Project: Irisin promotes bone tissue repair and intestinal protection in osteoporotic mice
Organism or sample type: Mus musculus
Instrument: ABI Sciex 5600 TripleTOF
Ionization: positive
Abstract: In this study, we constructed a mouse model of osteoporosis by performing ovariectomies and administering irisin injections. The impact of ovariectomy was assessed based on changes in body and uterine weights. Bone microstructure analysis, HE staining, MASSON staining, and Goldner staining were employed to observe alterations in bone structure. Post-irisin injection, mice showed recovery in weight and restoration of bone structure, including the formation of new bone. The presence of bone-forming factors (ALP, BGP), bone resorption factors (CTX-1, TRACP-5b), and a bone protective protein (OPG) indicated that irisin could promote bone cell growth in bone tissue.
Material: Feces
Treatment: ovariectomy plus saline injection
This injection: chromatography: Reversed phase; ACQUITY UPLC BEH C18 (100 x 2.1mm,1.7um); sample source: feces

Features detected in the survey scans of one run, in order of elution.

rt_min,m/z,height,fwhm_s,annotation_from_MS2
3.14,221.1539,1.5e7,5,
3.14,159.1170,1.5e7,5,C12H15+
3.14,119.0858,1.2e7,5,
3.14,115.0756,1.2e7,5,
3.21,245.1023,2.1e7,4,
3.23,195.0655,2.7e7,5,
3.23,484.3025,2.6e7,14,C24H42N3O7+
3.23,177.0548,1.5e7,6,
3.27,395.2910,1.3e7,11,C22H39N2O4+
3.29,374.2442,1.2e7,4,C21H32N3O3+
3.35,241.1437,1.3e7,5,C13H21O4+
3.40,218.2117,6.7e7,4,C12H28NO2+
3.41,468.3072,1.7e7,18,C24H42N3O6+
3.42,313.1073,5.2e7,8,
3.42,229.1435,3.2e7,5,
3.42,211.1330,1.6e7,5,C12H19O3+
3.44,295.0968,1.5e7,5,C18H15O4+
3.44,243.0878,1.4e7,5,lumichrome; C12H10N4O2 [M+H]+
3.45,219.1744,1.9e7,6,
3.45,365.2804,1.8e7,6,
3.45,147.1128,1.1e7,4,
3.51,148.0757,4.4e7,6,C9H10NO+
3.53,374.2441,4.3e7,3,C21H32N3O3+
3.53,309.2062,1.3e7,15,
3.55,146.0601,3.2e7,6,C9H8NO+
3.55,319.1653,1.7e7,9,C17H23N2O4+
3.56,593.3338,3.5e7,4,
3.57,591.3174,2.8e7,4,
3.57,237.1849,2.0e7,4,C15H25O2+
3.60,496.3036,1.1e7,10,C23H47NO8P+
3.61,450.2966,2.0e7,6,C24H40N3O5+
3.61,389.2688,1.2e7,10,C24H37O4+
3.63,439.3170,2.4e7,13,C24H43N2O5+
3.64,176.0706,1.1e7,5,
3.66,452.3121,3.5e7,10,
3.66,228.1232,1.8e7,6,C11H18NO4+
3.67,321.1809,1.2e7,4,
3.67,182.1177,1.2e7,6,
3.67,336.2535,1.1e7,5,
3.69,162.0913,2.5e7,6,C10H12NO+
3.71,441.2022,1.2e7,4,
3.73,421.3066,1.7e7,6,C24H41N2O4+
3.86,393.3113,1.3e7,5,C23H41N2O3+
3.88,313.1072,2.3e7,4,C18H17O5+
3.90,381.3113,2.0e7,4,
3.97,188.2010,5.6e7,4,C11H26NO+
4.01,242.1386,1.1e7,6,C12H20NO4+
4.02,377.2798,1.2e7,5,
4.05,220.2060,1.7e7,5,C15H26N+
4.07,246.2428,1.7e8,4,C14H32NO2+
4.08,345.2425,4.9e7,5,
4.09,413.3049,1.8e7,6,
4.09,431.3155,1.1e7,6,C27H43O4+
4.10,306.2426,1.2e7,4,C19H32NO2+
4.13,541.3484,1.8e7,8,
4.16,363.2531,1.2e7,8,
4.18,395.2906,4.0e7,5,C22H39N2O4+
4.20,347.2427,2.3e7,5,
4.20,329.2320,1.2e7,5,C18H33O5+
4.21,311.2218,2.5e7,5,C18H31O4+
4.21,293.2109,1.4e7,8,C18H29O3+
4.28,379.2954,1.3e8,5,
4.29,383.3266,2.1e7,4,C22H43N2O3+
4.29,243.1016,1.3e7,5,Equol; C15H14O3 [M+H]+
4.29,98.5124,1.1e7,79,
4.30,333.2636,3.5e7,3,C18H37O5+
4.30,297.2423,1.6e7,5,C18H33O3+
4.33,110.0202,1.3e7,59,
4.41,249.1847,1.8e7,5,C16H25O2+
4.41,267.1952,1.3e7,5,C16H27O3+
4.49,373.2730,1.6e9,8,
4.49,355.2626,6.6e8,6,C24H35O2+
4.49,817.5802,6.1e7,8,C48H81O10+
4.49,337.2521,4.0e7,6,
4.49,185.1534,2.4e7,7,C11H21O2+
4.49,343.2626,1.6e7,6,
4.49,167.1429,1.6e7,7,C11H19O+
4.49,159.1165,1.3e7,6,C12H15+
4.53,381.3105,1.9e7,5,
4.54,345.2420,1.8e7,4,
4.54,327.2315,1.7e7,4,
4.54,253.2159,1.1e7,5,
4.55,439.3167,5.4e7,5,
4.55,431.3153,1.6e7,5,C27H43O4+
4.57,421.3057,5.1e7,4,
4.57,333.2631,3.3e7,9,
4.57,315.2528,2.1e7,9,FA 18:1;O2; C18H34O4 [M+H]+
4.57,279.2315,1.6e7,11,C18H31O2+
4.60,297.2420,2.5e7,12,C18H33O3+
4.60,334.2739,1.9e7,4,
4.60,489.3205,1.2e7,7,C29H45O6+
4.61,359.2576,3.0e7,4,C23H35O3+
4.61,341.2473,2.7e7,4,
4.65,274.2736,4.7e8,4,
4.66,183.1014,2.0e7,6,
4.69,391.2841,3.2e8,5,C24H39O4+
4.69,230.2475,4.5e7,4,
4.69,318.2999,3.1e7,4,
4.71,389.2682,7.8e7,5,C24H37O4+
4.71,371.2580,3.0e7,5,C24H35O3+
